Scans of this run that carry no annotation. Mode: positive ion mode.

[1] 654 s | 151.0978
56.050	3
58.066	3
59.061	3
67.030	15
68.027	2
68.033	7
68.050	11
69.045	9
70.066	2
81.045	3
82.066	5
83.061	9
84.056	7
85.076	2
93.045	3
94.065	3
95.061	4
96.056	1
96.081	1
97.076	4
98.072	1
107.061	3
108.056	2
108.081	2
109.076	16
110.072	48
111.055	1
111.079	80
112.083	3
122.071	4
123.091	3
124.087	18
133.076	2
134.071	12
135.092	6
151.098	100

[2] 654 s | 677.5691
57.071	1
58.999	1
62.908	1
64.024	2
64.028	13
86.933	1
347.381	1
495.770	1
677.569	100

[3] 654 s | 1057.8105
773.538	4
774.540	2
1057.811	100

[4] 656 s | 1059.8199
773.535	2
774.543	4
775.546	2
1059.819	100

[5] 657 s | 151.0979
56.050	4
58.066	2
59.061	2
63.971	1
63.974	3
67.030	14
68.027	2
68.033	8
68.050	11
69.045	11
70.066	3
81.045	2
82.065	5
83.061	8
84.056	8
85.076	2
93.045	3
94.065	2
95.061	4
95.086	1
97.076	4
98.072	2
107.061	3
108.056	2
109.076	16
110.072	49
111.056	1
111.079	77
112.083	3
122.072	4
123.092	3
124.087	16
133.076	1
134.071	10
135.092	4
151.098	100

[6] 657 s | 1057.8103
773.538	4
774.542	2
1057.810	100

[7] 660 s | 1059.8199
773.535	1
774.541	3
775.545	1
1059.818	100

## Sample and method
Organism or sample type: Euphorbiaceae
Acquired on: Q-Exactive Plus
Preparation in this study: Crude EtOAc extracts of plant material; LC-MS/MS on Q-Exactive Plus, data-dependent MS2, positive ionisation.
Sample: extract: ethyl acetate; setting: New Caledonia; material: plant crude extract; method: Q-Exactive Plus, ddMS2, positive mode
Dataset: New Caledonian Euphorbiaceae part2
